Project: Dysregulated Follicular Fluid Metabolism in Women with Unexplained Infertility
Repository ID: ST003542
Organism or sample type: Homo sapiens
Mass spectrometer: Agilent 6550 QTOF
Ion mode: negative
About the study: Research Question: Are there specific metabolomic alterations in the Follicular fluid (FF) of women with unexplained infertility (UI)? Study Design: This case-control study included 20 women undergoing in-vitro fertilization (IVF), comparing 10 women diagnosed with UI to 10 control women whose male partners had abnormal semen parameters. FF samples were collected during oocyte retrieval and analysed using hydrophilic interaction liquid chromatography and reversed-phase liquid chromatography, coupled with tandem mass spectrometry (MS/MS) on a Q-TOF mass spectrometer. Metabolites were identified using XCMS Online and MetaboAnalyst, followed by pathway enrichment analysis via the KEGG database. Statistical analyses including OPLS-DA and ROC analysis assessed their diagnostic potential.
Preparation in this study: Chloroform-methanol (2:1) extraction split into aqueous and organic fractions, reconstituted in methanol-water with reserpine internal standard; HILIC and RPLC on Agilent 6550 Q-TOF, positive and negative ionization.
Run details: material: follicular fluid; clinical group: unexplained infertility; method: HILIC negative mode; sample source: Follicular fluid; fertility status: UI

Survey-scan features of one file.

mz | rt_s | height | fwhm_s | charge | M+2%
369.0934 | 562 | 5.8e2 | 33 | - | -
431.1654 | 562 | 5.6e2 | 25 | - | -
267.1423 | 562 | 5.5e2 | 27 | - | -
283.0378 | 562 | 5.3e2 | 22 | - | -
455.0604 | 562 | 4.9e2 | 30 | - | -
222.8389 | 562 | 4.6e2 | 21 | - | -
191.0522 | 563 | 2.5e3 | 130 | - | -
827.1150 | 563 | 1.4e3 | 161 | - | -
152.0322 | 563 | 1.4e3 | 134 | - | -
417.1203 | 563 | 1.4e3 | 134 | - | -
479.0734 | 563 | 1.3e3 | 112 | - | -
524.0624 | 563 | 1.1e3 | 73 | - | -
515.5578 | 563 | 1.0e3 | 80 | - | -
310.0892 | 563 | 9.2e2 | 39 | - | -
256.0552 | 563 | 9.1e2 | 62 | - | -
617.2943 | 563 | 8.8e2 | 122 | - | -
558.1889 | 563 | 8.1e2 | 26 | - | -
473.1747 | 563 | 7.6e2 | 58 | - | -
130.0475 | 563 | 7.2e2 | 28 | - | -
429.0722 | 563 | 6.9e2 | 117 | - | -
278.0647 | 563 | 5.7e2 | 49 | - | -
502.0658 | 563 | 5.6e2 | 36 | - | -
708.5847 | 563 | 5.2e2 | 23 | - | -
276.9745 | 563 | 5.0e2 | 24 | - | -
530.1984 | 563 | 4.8e2 | 43 | - | -
311.1641 | 564 | 2.8e3 | 138 | - | -
418.1172 | 564 | 2.1e3 | 138 | - | -
517.5569 | 564 | 1.9e3 | 141 | - | -
181.0329 | 564 | 1.6e3 | 19 | - | -
332.0661 | 564 | 1.5e3 | 119 | - | -
610.3511 | 564 | 1.4e3 | 23 | - | -
463.0803 | 564 | 1.3e3 | 126 | - | -
160.0583 | 564 | 1.1e3 | 39 | - | -
436.0691 | 564 | 1.1e3 | 75 | - | -
159.0636 | 564 | 1.0e3 | 14 | - | -
265.0883 | 564 | 9.2e2 | 37 | - | -
399.0345 | 564 | 8.2e2 | 31 | - | -
375.0962 | 564 | 8.1e2 | 54 | - | -
480.0692 | 564 | 8.0e2 | 42 | - | -
236.1012 | 564 | 8.0e2 | 118 | - | -
817.1317 | 564 | 7.3e2 | 116 | - | -
547.0706 | 564 | 7.0e2 | 137 | - | -
142.0483 | 564 | 6.9e2 | 17 | - | -
300.0355 | 564 | 6.9e2 | 33 | - | -
437.0734 | 564 | 6.8e2 | 32 | - | -
650.0688 | 564 | 5.7e2 | 33 | - | -
217.1034 | 564 | 5.5e2 | 42 | - | -
843.1293 | 564 | 5.4e2 | 33 | - | -
112.0101 | 564 | 4.6e2 | 14 | - | -
400.9954 | 567 | 1.9e3 | 27 | - | -
141.0634 | 567 | 1.8e3 | 37 | - | -
420.0946 | 567 | 1.7e3 | 27 | - | -
487.1574 | 567 | 1.6e3 | 138 | 1 | -
137.0295 | 567 | 1.6e3 | 62 | - | -
389.1110 | 567 | 1.3e3 | 37 | - | -
577.3494 | 567 | 1.2e3 | 33 | - | -
298.0277 | 567 | 1.2e3 | 40 | - | -
266.1468 | 567 | 1.2e3 | 134 | - | -
549.3203 | 567 | 1.0e3 | 57 | - | -
473.0658 | 567 | 9.6e2 | 138 | - | -
239.0164 | 567 | 9.5e2 | 35 | - | -
497.2445 | 567 | 9.4e2 | 20 | - | -
573.2640 | 567 | 8.7e2 | 39 | - | -
299.0205 | 567 | 8.6e2 | 45 | - | -
321.0706 | 567 | 8.6e2 | 43 | - | -
219.0467 | 567 | 8.3e2 | 25 | - | -
237.0591 | 567 | 7.7e2 | 41 | - | -
221.0626 | 567 | 7.1e2 | 24 | - | -
399.9991 | 567 | 6.5e2 | 20 | - | -
330.0827 | 567 | 6.1e2 | 31 | - | -
461.1595 | 567 | 5.8e2 | 43 | - | -
164.0319 | 567 | 5.4e2 | 39 | - | -
501.0629 | 567 | 5.0e2 | 21 | - | -
443.1674 | 567 | 4.5e2 | 28 | - | -
211.0559 | 567 | 4.4e2 | 27 | - | -
359.0972 | 573 | 2.5e3 | 24 | 1 | 52
539.2435 | 573 | 2.5e3 | 37 | 1 | -
441.0965 | 573 | 2.4e3 | 34 | - | -
177.0199 | 573 | 2.4e3 | 49 | - | -
395.0945 | 573 | 2.2e3 | 27 | 1 | -
431.1167 | 573 | 2.2e3 | 29 | 1 | -
291.0968 | 573 | 2.0e3 | 139 | 1 | -
412.1085 | 573 | 1.9e3 | 24 | - | -
331.1032 | 573 | 1.8e3 | 51 | 1 | -
113.0217 | 573 | 1.8e3 | 35 | - | -
400.1244 | 573 | 1.8e3 | 27 | - | -
399.1070 | 573 | 1.7e3 | 31 | - | -
119.0145 | 573 | 1.6e3 | 50 | - | -
267.0662 | 573 | 1.5e3 | 27 | - | -
245.0896 | 573 | 1.4e3 | 40 | - | -
304.0571 | 573 | 1.3e3 | 144 | - | -
129.0161 | 573 | 1.3e3 | 46 | - | -
232.0598 | 573 | 1.2e3 | 36 | - | -
357.0835 | 573 | 1.2e3 | 54 | - | -
443.0922 | 573 | 1.2e3 | 26 | - | -
151.0228 | 573 | 9.9e2 | 38 | - | -
250.0709 | 573 | 9.8e2 | 46 | - | -
333.0920 | 573 | 9.5e2 | 36 | - | -
439.1011 | 573 | 9.5e2 | 23 | - | -
145.0571 | 573 | 9.4e2 | 59 | - | -
